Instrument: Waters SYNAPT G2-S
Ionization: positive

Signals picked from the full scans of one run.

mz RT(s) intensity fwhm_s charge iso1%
676.321 759 8.8e2 28 - -
611.319 759 7.5e2 44 2 54
639.881 759 7.1e2 16 - -
559.315 759 6.0e2 36 - -
780.349 759 5.1e2 35 - -
658.913 759 5.1e2 21 - -
617.868 759 4.7e2 20 - -
680.927 759 4.7e2 25 - -
736.323 759 4.2e2 20 - -
743.421 759 3.4e2 33 - -
398.240 759 3.1e2 36 - -
666.902 759 2.9e2 40 - -
647.364 762 1.3e3 28 2 66
640.283 762 9.1e2 28 - -
662.295 762 8.7e2 25 2 58
845.372 762 8.1e2 20 - -
515.287 762 7.3e2 28 2 69
544.245 762 7.2e2 20 - -
596.256 762 7.0e2 23 - -
633.340 762 6.9e2 28 2 68
614.889 762 6.8e2 12 - -
507.300 762 6.7e2 25 - -
801.340 762 6.6e2 12 - -
610.281 762 6.4e2 15 - -
290.072 762 5.7e2 25 - -
552.227 762 5.6e2 20 - -
654.814 762 5.3e2 20 - -
537.298 762 5.0e2 20 - -
553.230 762 4.8e2 28 - -
574.244 762 4.6e2 20 - -
618.274 762 4.6e2 28 - -
161.107 762 4.0e2 232 - -
742.873 762 3.8e2 20 - -
582.857 762 3.7e2 32 - -
126.087 762 2.5e2 33 - -
560.091 767 1.9e3 12 - -
537.164 767 1.7e3 12 - -
493.276 767 9.0e2 33 - -
567.300 767 7.8e2 15 - -
530.217 767 7.8e2 23 - -
289.068 767 7.4e2 156 - -
603.344 767 6.9e2 33 2 94
471.263 767 6.9e2 23 2 55
522.231 767 6.8e2 40 - -
588.270 767 6.7e2 28 - -
354.284 767 6.4e2 99 - -
632.297 767 5.8e2 32 - -
552.233 767 5.8e2 28 - -
523.278 767 5.5e2 28 - -
566.257 767 5.2e2 20 - -
226.158 767 4.8e2 49 - -
509.199 767 4.4e2 77 - -
611.331 767 4.0e2 31 2 101
501.260 767 3.8e2 23 - -
573.340 767 3.5e2 15 - -
103.075 767 3.0e2 40 - -
192.114 767 2.9e2 28 - -
271.151 770 7.1e2 132 - -
483.178 770 5.5e2 20 - -
457.268 770 4.7e2 41 - -
167.118 770 4.3e2 32 - -
846.702 770 2.5e2 15 - -
429.238 774 8.3e2 116 - -
132.077 774 4.5e2 24 - -
353.207 774 4.2e2 44 - -
259.153 774 3.2e2 20 - -
461.139 774 3.1e2 28 - -
329.192 774 3.0e2 20 - -
164.118 779 5.8e2 79 - -
280.096 779 4.0e2 23 - -
138.103 782 1.3e3 232 - -
162.103 782 1.2e3 147 - -
150.102 782 8.6e2 43 - -
153.102 782 5.1e2 28 - -
682.787 782 4.8e2 23 - -
165.102 782 3.8e2 116 - -
148.112 787 5.3e2 84 - -
245.136 787 4.1e2 36 - -
194.130 787 3.7e2 36 - -
577.245 787 2.9e2 28 - -
247.167 790 2.5e3 32 1 23
110.071 790 1.0e3 68 - -
107.060 790 8.8e2 23 - -
109.076 790 7.6e2 137 - -
206.140 790 4.9e2 15 - -
166.109 790 4.5e2 56 - -
231.120 790 4.3e2 28 - -
154.097 790 3.6e2 32 - -
375.213 795 2.1e3 239 - -
146.980 795 1.7e3 89 - -
139.915 795 9.7e2 23 - -
463.874 795 8.0e2 12 - -
178.122 795 7.3e2 23 - -
259.916 795 7.3e2 20 - -
315.177 795 6.5e2 84 - -
631.111 795 6.0e2 20 - -
249.048 795 5.7e2 53 - -
193.132 795 5.1e2 63 - -
303.104 795 4.6e2 56 - -
495.823 795 4.5e2 15 - -
449.197 795 4.5e2 40 - -
335.124 795 4.4e2 73 - -
572.830 795 3.5e2 32 - -
478.833 798 3.1e3 15 - -
410.847 798 2.9e3 12 - -
148.087 798 2.2e3 25 - -
546.820 798 1.9e3 15 - -
387.135 798 1.8e3 12 - -
494.808 798 1.6e3 12 - -
766.752 798 1.5e3 12 - -
630.780 798 1.4e3 12 - -
342.860 798 1.3e3 15 - -
264.844 798 1.2e3 20 - -
396.871 798 1.1e3 15 - -
808.739 798 1.1e3 12 - -
276.871 798 1.1e3 15 - -
112.896 798 1.0e3 32 - -
782.732 798 1.0e3 12 - -
740.748 798 1.0e3 12 - -
426.822 798 9.9e2 23 - -
464.859 798 9.9e2 15 - -
845.700 798 9.6e2 20 - -
351.098 798 9.6e2 63 - -
562.796 798 9.5e2 12 - -
100.112 798 9.3e2 23 - -
836.745 798 9.1e2 12 - -
114.893 798 8.8e2 15 - -
250.867 798 8.6e2 23 - -
468.806 798 8.1e2 20 - -
767.768 798 7.3e2 15 - -
454.828 798 7.2e2 24 - -
185.114 798 7.1e2 32 - -
479.848 798 6.3e2 15 - -
532.846 798 6.2e2 20 - -
395.887 798 5.3e2 20 - -
355.283 798 4.5e2 23 - -
213.112 802 2.7e3 25 - -
163.098 802 2.2e3 20 - -
216.922 802 1.2e3 15 - -
120.081 802 5.1e2 32 - -
118.065 807 4.0e2 76 - -
241.884 810 2.3e3 12 - -
131.930 810 1.8e3 16 - -
197.916 810 1.4e3 12 - -
133.063 810 1.3e3 24 - -
213.888 810 1.3e3 12 - -
225.911 810 1.1e3 12 - -
258.863 810 9.7e2 20 - -
230.868 810 5.1e2 23 - -
101.986 810 5.1e2 23 - -
115.979 815 8.0e2 20 - -
121.958 815 3.5e2 23 - -
307.859 819 1.8e3 36 - -
111.968 819 1.3e3 31 - -
160.964 819 9.5e2 33 - -
114.962 819 6.7e2 28 - -
138.965 819 3.9e2 28 - -
297.877 819 3.1e2 28 - -
323.831 819 2.7e2 36 - -
205.961 819 2.3e2 36 - -
247.892 823 2.3e3 33 - -
131.951 823 2.1e3 39 - -
201.887 823 1.7e3 33 - -
145.930 823 1.3e3 36 - -
392.814 823 1.3e3 23 - -
219.898 823 8.5e2 36 - -
130.009 823 6.7e2 20 - -
217.860 823 6.5e2 44 - -
150.914 823 6.0e2 32 - -
127.979 823 5.7e2 23 - -
347.815 823 5.1e2 15 - -
202.896 823 4.0e2 28 - -
146.952 823 3.5e2 20 - -
112.978 823 3.4e2 39 - -
127.458 823 3.0e2 23 - -
221.911 823 2.8e2 52 - -
210.942 823 2.7e2 36 - -
305.865 823 1.9e2 44 - -
262.857 827 2.9e3 39 - -
191.940 827 2.2e3 39 - -
172.977 827 2.1e3 39 - -
101.940 827 1.7e3 43 - -
124.956 827 1.5e3 43 - -
135.992 827 1.3e3 31 - -
279.864 827 1.1e3 44 - -
197.910 827 1.1e3 39 - -
258.886 827 9.8e2 31 - -
172.862 827 9.3e2 28 - -
136.463 827 7.0e2 20 - -
100.932 827 6.6e2 47 - -
196.409 827 6.3e2 28 - -
149.955 827 6.2e2 39 - -
453.783 827 6.1e2 24 - -
186.956 827 5.8e2 39 - -
348.887 827 5.0e2 16 - -
280.867 827 4.5e2 24 - -
110.961 827 4.4e2 31 - -
187.405 827 4.1e2 24 - -
260.885 827 3.8e2 24 - -
240.392 827 3.8e2 23 - -
